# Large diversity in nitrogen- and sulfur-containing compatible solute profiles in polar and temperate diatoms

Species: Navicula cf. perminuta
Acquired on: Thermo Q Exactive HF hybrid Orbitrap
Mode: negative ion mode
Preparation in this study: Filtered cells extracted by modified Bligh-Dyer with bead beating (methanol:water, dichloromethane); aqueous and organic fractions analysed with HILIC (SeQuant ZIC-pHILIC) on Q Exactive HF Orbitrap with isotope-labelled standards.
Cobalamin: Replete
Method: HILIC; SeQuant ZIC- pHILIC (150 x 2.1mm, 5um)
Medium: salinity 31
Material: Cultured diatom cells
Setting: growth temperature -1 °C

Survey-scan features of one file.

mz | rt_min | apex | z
214.080 | 2.03 | 3.5e5 | -
60.974 | 2.03 | 1.8e5 | -
61.010 | 2.03 | 1.5e5 | -
138.019 | 2.03 | 1.0e5 | -
347.187 | 2.04 | 3.2e5 | -
177.092 | 2.04 | 3.0e5 | -
141.001 | 2.04 | 2.1e5 | -
201.149 | 2.06 | 2.8e5 | -
61.027 | 2.06 | 2.6e5 | -
60.978 | 2.06 | 1.8e5 | -
159.102 | 2.07 | 2.9e5 | -
117.018 | 2.07 | 1.4e5 | -
60.957 | 2.09 | 3.2e5 | -
206.997 | 2.09 | 9.8e4 | -
112.985 | 2.10 | 3.1e5 | -
92.024 | 2.10 | 2.5e5 | -
60.974 | 2.10 | 1.4e5 | -
327.218 | 2.12 | 2.5e5 | -
138.066 | 2.12 | 1.6e5 | -
165.040 | 2.12 | 1.4e5 | -
277.145 | 2.12 | 1.3e5 | -
239.140 | 2.12 | 1.2e5 | -
414.214 | 2.13 | 2.0e5 | -
123.901 | 2.13 | 1.2e5 | -
107.024 | 2.15 | 1.7e5 | -
127.112 | 2.15 | 1.6e5 | -
60.869 | 2.16 | 4.7e5 | -
356.250 | 2.16 | 3.0e5 | -
65.997 | 2.16 | 2.6e5 | -
373.200 | 2.16 | 2.3e5 | -
451.144 | 2.16 | 1.6e5 | -
215.165 | 2.16 | 1.5e5 | -
141.091 | 2.16 | 1.0e5 | -
295.192 | 2.16 | 9.9e4 | -
89.042 | 2.18 | 9.4e4 | -
107.043 | 2.19 | 2.4e5 | -
243.171 | 2.19 | 1.4e5 | -
163.062 | 2.21 | 1.7e5 | -
124.051 | 2.21 | 1.5e5 | -
60.978 | 2.22 | 2.8e5 | -
214.082 | 2.22 | 2.0e5 | -
297.153 | 2.22 | 1.3e5 | -
185.118 | 2.22 | 1.3e5 | -
100.039 | 2.24 | 1.3e5 | -
120.056 | 2.25 | 4.6e5 | -
130.040 | 2.25 | 3.6e5 | -
134.035 | 2.25 | 3.1e5 | -
171.067 | 2.25 | 3.1e5 | -
159.067 | 2.25 | 2.2e5 | -
157.051 | 2.25 | 2.1e5 | -
147.067 | 2.25 | 1.6e5 | -
173.082 | 2.25 | 1.3e5 | -
122.035 | 2.25 | 1.1e5 | -
137.024 | 2.27 | 1.9e5 | -
129.055 | 2.29 | 3.1e5 | -
179.035 | 2.29 | 2.1e5 | -
88.987 | 2.29 | 1.5e5 | -
61.010 | 2.29 | 1.4e5 | -
201.149 | 2.30 | 3.8e5 | -
272.884 | 2.30 | 1.5e5 | -
138.910 | 2.30 | 1.4e5 | -
154.087 | 2.32 | 1.8e5 | -
367.213 | 2.32 | 1.8e5 | -
60.869 | 2.33 | 5.0e5 | -
365.198 | 2.33 | 4.4e5 | -
242.176 | 2.33 | 3.8e5 | -
61.027 | 2.33 | 3.0e5 | -
117.018 | 2.33 | 1.2e5 | -
383.096 | 2.35 | 4.8e5 | -
171.102 | 2.35 | 3.7e5 | -
61.016 | 2.35 | 2.0e5 | -
381.192 | 2.35 | 1.0e5 | -
163.076 | 2.36 | 4.0e5 | -
148.952 | 2.36 | 1.4e5 | -
93.033 | 2.38 | 3.7e5 | -
265.148 | 2.38 | 8.8e4 | -
381.090 | 2.39 | 2.7e5 | -
215.083 | 2.39 | 1.9e5 | -
138.019 | 2.42 | 2.1e5 | -
64.000 | 2.42 | 1.5e5 | -
138.910 | 2.42 | 1.4e5 | -
167.057 | 2.44 | 1.4e5 | -
187.134 | 2.46 | 1.4e5 | -
169.008 | 2.47 | 3.1e5 | -
148.051 | 2.47 | 2.9e5 | -
136.051 | 2.47 | 2.6e5 | -
123.055 | 2.47 | 2.5e5 | -
133.051 | 2.47 | 2.5e5 | -
318.102 | 2.47 | 2.2e5 | -
107.024 | 2.47 | 2.0e5 | -
150.067 | 2.47 | 1.9e5 | -
99.019 | 2.47 | 1.8e5 | -
147.066 | 2.47 | 1.6e5 | -
131.035 | 2.49 | 1.9e5 | -
183.102 | 2.49 | 1.6e5 | -
157.051 | 2.49 | 1.5e5 | -
131.070 | 2.50 | 4.1e5 | -
130.040 | 2.50 | 2.6e5 | -
81.045 | 2.50 | 2.5e5 | -
118.040 | 2.50 | 2.1e5 | -
124.051 | 2.50 | 1.5e5 | -
110.035 | 2.50 | 1.5e5 | -
60.967 | 2.52 | 2.7e5 | -
61.027 | 2.52 | 2.7e5 | -
114.019 | 2.52 | 2.2e5 | -
206.163 | 2.52 | 1.2e5 | -
189.113 | 2.52 | 1.1e5 | -
135.044 | 2.53 | 4.9e5 | -
146.965 | 2.53 | 8.8e4 | -
115.039 | 2.55 | 4.8e5 | -
60.957 | 2.55 | 2.3e5 | -
71.013 | 2.55 | 1.8e5 | -
100.039 | 2.55 | 1.3e5 | -
61.003 | 2.57 | 4.4e5 | -
61.005 | 2.57 | 2.8e5 | -
155.071 | 2.58 | 3.0e5 | -
173.082 | 2.58 | 1.1e5 | -
157.086 | 2.60 | 1.7e5 | -
154.947 | 2.60 | 1.5e5 | -
61.017 | 2.61 | 2.6e5 | -
61.010 | 2.63 | 1.9e5 | -
88.039 | 2.63 | 1.5e5 | -
149.000 | 2.64 | 2.1e5 | -
167.087 | 2.64 | 2.0e5 | -
265.158 | 2.64 | 1.3e5 | -
173.118 | 2.66 | 5.6e5 | -
193.066 | 2.66 | 2.4e5 | -
239.140 | 2.66 | 1.3e5 | -
74.990 | 2.68 | 6.1e5 | -
92.021 | 2.68 | 3.6e5 | -
169.086 | 2.68 | 1.7e5 | -
154.998 | 2.68 | 1.3e5 | -
165.019 | 2.69 | 5.3e5 | -
159.102 | 2.69 | 5.0e5 | -
312.171 | 2.69 | 4.9e5 | -
140.010 | 2.69 | 4.1e5 | -
143.071 | 2.69 | 3.9e5 | -
199.097 | 2.69 | 3.4e5 | -
93.018 | 2.69 | 2.6e5 | -
60.978 | 2.69 | 2.5e5 | -
129.055 | 2.69 | 2.1e5 | -
93.000 | 2.69 | 1.7e5 | -
169.098 | 2.69 | 1.3e5 | -
61.115 | 2.71 | 5.9e5 | -
60.869 | 2.71 | 5.4e5 | -
164.035 | 2.72 | 2.0e5 | -
88.987 | 2.72 | 1.8e5 | -
195.906 | 2.75 | 2.4e5 | -
141.001 | 2.75 | 1.8e5 | -
72.992 | 2.75 | 1.7e5 | -
114.019 | 2.77 | 1.8e5 | -
131.035 | 2.78 | 3.3e5 | -
60.957 | 2.78 | 2.3e5 | -
61.017 | 2.78 | 2.2e5 | -
227.515 | 2.78 | 2.0e5 | -
88.039 | 2.80 | 1.1e5 | -
148.952 | 2.81 | 1.3e5 | -
115.003 | 2.83 | 1.3e5 | -
120.056 | 2.84 | 4.1e5 | -
121.051 | 2.84 | 3.2e5 | -
150.067 | 2.84 | 2.1e5 | -
157.012 | 2.84 | 1.1e5 | -
91.029 | 2.86 | 6.2e5 | -
132.056 | 2.86 | 5.4e5 | -
65.013 | 2.86 | 4.1e5 | -
92.024 | 2.86 | 3.4e5 | -
107.043 | 2.86 | 2.5e5 | -
157.051 | 2.86 | 2.1e5 | -
159.067 | 2.86 | 1.8e5 | -
99.019 | 2.86 | 1.8e5 | -
117.018 | 2.86 | 1.6e5 | -
96.056 | 2.88 | 1.2e5 | -
100.039 | 2.88 | 9.9e4 | -
118.040 | 2.91 | 3.1e5 | -
171.067 | 2.91 | 2.2e5 | -
64.000 | 2.91 | 1.4e5 | -
68.013 | 2.92 | 4.1e5 | -
145.051 | 2.92 | 3.7e5 | -
136.051 | 2.92 | 3.1e5 | -
65.997 | 2.92 | 3.0e5 | -
130.040 | 2.92 | 3.0e5 | -
105.045 | 2.92 | 2.8e5 | -
81.045 | 2.92 | 2.7e5 | -
123.055 | 2.92 | 2.7e5 | -
134.035 | 2.92 | 2.5e5 | -
110.035 | 2.92 | 2.4e5 | -
163.062 | 2.92 | 2.2e5 | -
61.005 | 2.92 | 2.0e5 | -
148.051 | 2.92 | 2.0e5 | -
138.066 | 2.92 | 1.8e5 | -
272.884 | 2.92 | 1.8e5 | -
107.024 | 2.92 | 1.7e5 | -
122.035 | 2.92 | 1.6e5 | -
177.078 | 2.92 | 1.4e5 | -
125.035 | 2.92 | 1.2e5 | -
82.040 | 2.94 | 5.2e5 | -
86.024 | 2.94 | 3.9e5 | -
111.055 | 2.94 | 2.3e5 | -
102.055 | 2.94 | 1.8e5 | -
71.013 | 2.94 | 1.7e5 | -
88.003 | 2.94 | 1.3e5 | -
61.115 | 2.95 | 4.4e5 | -
87.019 | 2.98 | 8.5e4 | -
61.017 | 3.04 | 2.1e5 | -
60.967 | 3.06 | 3.4e5 | -
123.901 | 3.06 | 1.1e5 | -
188.939 | 3.08 | 1.3e5 | -
138.910 | 3.08 | 8.5e4 | -
100.985 | 3.09 | 1.9e5 | -
206.163 | 3.09 | 1.1e5 | -
128.034 | 3.11 | 1.8e5 | -
118.040 | 3.11 | 1.5e5 | -
89.023 | 3.14 | 1.1e5 | -
72.992 | 3.14 | 8.8e4 | -
227.512 | 3.15 | 2.1e5 | -
111.055 | 3.15 | 1.7e5 | -
163.062 | 3.15 | 1.7e5 | -
61.009 | 3.15 | 1.5e5 | -
154.087 | 3.15 | 1.5e5 | -
60.974 | 3.15 | 1.4e5 | -
265.148 | 3.15 | 9.7e4 | -
297.153 | 3.17 | 1.9e5 | -
283.638 | 3.17 | 8.6e4 | -
64.000 | 3.18 | 1.4e5 | -
214.081 | 3.20 | 3.1e5 | -
60.979 | 3.20 | 2.9e5 | -
159.067 | 3.21 | 1.2e5 | -
88.003 | 3.21 | 8.3e4 | -
146.965 | 3.24 | 1.5e5 | -
101.023 | 3.26 | 1.1e5 | -
60.957 | 3.28 | 3.4e5 | -
99.019 | 3.28 | 1.9e5 | -
121.040 | 3.28 | 1.7e5 | -
206.163 | 3.28 | 1.0e5 | -
148.952 | 3.35 | 1.4e5 | -
118.040 | 3.35 | 1.3e5 | -
132.056 | 3.37 | 5.7e5 | -
65.013 | 3.37 | 5.1e5 | -
92.024 | 3.37 | 4.3e5 | -
133.050 | 3.37 | 2.9e5 | -
111.055 | 3.37 | 2.7e5 | -
60.979 | 3.37 | 2.3e5 | -
163.062 | 3.37 | 2.1e5 | -
95.024 | 3.37 | 2.0e5 | -
147.066 | 3.37 | 1.9e5 | -
61.027 | 3.38 | 2.9e5 | -
134.046 | 3.38 | 1.4e5 | -
125.035 | 3.38 | 1.4e5 | -
61.010 | 3.40 | 2.1e5 | -
88.987 | 3.40 | 1.1e5 | -
272.884 | 3.45 | 1.6e5 | -
138.019 | 3.45 | 1.2e5 | -
110.975 | 3.46 | 1.8e5 | -
61.001 | 3.49 | 6.1e5 | -
60.967 | 3.49 | 2.8e5 | -
61.006 | 3.49 | 2.7e5 | -
239.140 | 3.49 | 1.3e5 | -
60.980 | 3.51 | 4.8e5 | -
87.044 | 3.52 | 3.1e5 | -
61.027 | 3.55 | 3.2e5 | -
129.055 | 3.55 | 1.3e5 | -
61.017 | 3.58 | 3.1e5 | -
130.040 | 3.58 | 2.2e5 | -
133.051 | 3.58 | 1.7e5 | -
88.039 | 3.58 | 1.5e5 | -
165.078 | 3.58 | 1.5e5 | -
167.931 | 3.58 | 9.9e4 | -
163.062 | 3.60 | 1.9e5 | -
60.974 | 3.62 | 1.4e5 | -
186.007 | 3.62 | 9.4e4 | -
167.057 | 3.62 | 9.1e4 | -
132.056 | 3.63 | 5.5e5 | -
60.957 | 3.63 | 3.3e5 | -
65.013 | 3.63 | 3.2e5 | -
123.055 | 3.63 | 3.1e5 | -
68.013 | 3.63 | 2.9e5 | -
65.997 | 3.63 | 2.6e5 | -
118.040 | 3.63 | 2.4e5 | -
111.055 | 3.63 | 2.3e5 | -
121.051 | 3.63 | 1.9e5 | -
147.066 | 3.63 | 1.9e5 | -
99.019 | 3.63 | 1.7e5 | -
107.024 | 3.63 | 1.5e5 | -
145.051 | 3.65 | 3.8e5 | -
134.035 | 3.65 | 2.1e5 | -
227.511 | 3.65 | 2.0e5 | -
171.067 | 3.65 | 1.9e5 | -
110.035 | 3.65 | 1.7e5 | -
96.056 | 3.65 | 1.5e5 | -
124.051 | 3.65 | 1.5e5 | -
77.968 | 3.65 | 8.6e4 | -
61.027 | 3.66 | 3.0e5 | -
61.005 | 3.66 | 2.1e5 | -
293.177 | 3.66 | 1.6e5 | -
115.003 | 3.68 | 1.2e5 | -
215.092 | 3.68 | 9.7e4 | -
148.952 | 3.71 | 1.5e5 | -
88.987 | 3.71 | 7.8e4 | -
112.998 | 3.74 | 1.8e5 | -
117.018 | 3.74 | 1.2e5 | -
239.140 | 3.74 | 1.2e5 | -
272.884 | 3.75 | 1.6e5 | -
78.966 | 3.75 | 1.5e5 | -
61.005 | 3.77 | 2.2e5 | -
61.027 | 3.78 | 3.2e5 | -
118.926 | 3.80 | 1.6e5 | -
61.017 | 3.82 | 1.5e5 | -
80.011 | 3.82 | 1.5e5 | -
89.023 | 3.82 | 1.3e5 | -
172.957 | 3.86 | 5.6e5 | -
154.947 | 3.88 | 2.3e5 | -
154.087 | 3.88 | 1.4e5 | -
72.992 | 3.88 | 1.2e5 | -
82.040 | 3.89 | 6.3e5 | -
133.051 | 3.89 | 4.9e5 | -
92.024 | 3.89 | 4.8e5 | -
163.062 | 3.89 | 4.0e5 | -
148.051 | 3.89 | 3.8e5 | -
121.051 | 3.89 | 3.8e5 | -
105.045 | 3.89 | 3.8e5 | -
120.056 | 3.89 | 3.6e5 | -
110.035 | 3.89 | 3.5e5 | -
186.078 | 3.89 | 3.2e5 | -
68.013 | 3.89 | 3.0e5 | -
130.040 | 3.89 | 2.8e5 | -
136.051 | 3.89 | 2.7e5 | -
111.055 | 3.89 | 2.6e5 | -
95.024 | 3.89 | 1.9e5 | -
138.066 | 3.89 | 1.9e5 | -
194.940 | 3.89 | 1.3e5 | -
65.997 | 3.91 | 1.9e5 | -
114.019 | 3.91 | 1.5e5 | -
123.901 | 3.91 | 9.7e4 | -
215.092 | 3.91 | 9.1e4 | -
61.027 | 3.92 | 2.6e5 | -
118.040 | 3.92 | 2.1e5 | -
61.010 | 3.92 | 1.8e5 | -
64.000 | 3.92 | 1.4e5 | -
74.024 | 3.92 | 1.3e5 | -
117.018 | 3.92 | 1.0e5 | -
61.115 | 3.94 | 5.6e5 | -
126.904 | 3.97 | 3.9e5 | -
60.957 | 3.98 | 2.9e5 | -
122.024 | 4.00 | 1.5e5 | -
206.163 | 4.00 | 1.2e5 | -
61.027 | 4.03 | 2.6e5 | -
60.967 | 4.03 | 2.0e5 | -
201.906 | 4.03 | 1.4e5 | -
214.080 | 4.03 | 1.4e5 | -
182.012 | 4.05 | 1.9e5 | -
227.507 | 4.08 | 1.9e5 | -
115.039 | 4.08 | 1.6e5 | -
77.968 | 4.09 | 1.2e5 | -
273.077 | 4.11 | 1.7e5 | -
62.991 | 4.12 | 2.6e5 | -
61.006 | 4.14 | 1.4e5 | -
62.984 | 4.15 | 5.9e5 | -
209.949 | 4.17 | 6.2e5 | -
115.920 | 4.17 | 5.5e5 | -
159.918 | 4.17 | 1.1e5 | -
61.978 | 4.20 | 2.4e5 | -
111.019 | 4.20 | 2.0e5 | -
250.892 | 4.22 | 5.3e5 | -
130.040 | 4.22 | 4.4e5 | -
61.017 | 4.22 | 2.8e5 | -
171.067 | 4.22 | 2.5e5 | -
162.913 | 4.22 | 2.3e5 | -
194.076 | 4.23 | 2.2e5 | -
225.926 | 4.23 | 1.7e5 | -
227.508 | 4.23 | 1.7e5 | -
316.922 | 4.23 | 1.7e5 | -
141.001 | 4.23 | 1.6e5 | -
60.869 | 4.25 | 5.3e5 | -
114.935 | 4.26 | 6.6e5 | -
231.944 | 4.26 | 2.4e5 | -
235.954 | 4.26 | 2.4e5 | -
60.966 | 4.26 | 1.8e5 | -
168.059 | 4.28 | 4.0e5 | -
214.081 | 4.28 | 2.4e5 | -
107.024 | 4.28 | 1.7e5 | -
107.043 | 4.29 | 2.5e5 | -
87.008 | 4.32 | 3.1e5 | -
100.039 | 4.32 | 1.3e5 | -
91.021 | 4.34 | 1.7e5 | -
134.894 | 4.34 | 1.3e5 | -
96.984 | 4.34 | 9.2e4 | -
88.003 | 4.35 | 1.2e5 | -
89.023 | 4.35 | 1.1e5 | -
311.169 | 4.37 | 3.1e5 | -
164.035 | 4.37 | 1.5e5 | -
72.992 | 4.37 | 1.3e5 | -
92.024 | 4.38 | 4.2e5 | -
157.051 | 4.38 | 2.3e5 | -
112.998 | 4.38 | 1.5e5 | -
221.875 | 4.38 | 1.1e5 | -
272.884 | 4.38 | 1.1e5 | -
71.013 | 4.40 | 2.9e5 | -
61.027 | 4.45 | 2.8e5 | -
163.062 | 4.45 | 2.4e5 | -
186.078 | 4.45 | 2.1e5 | -
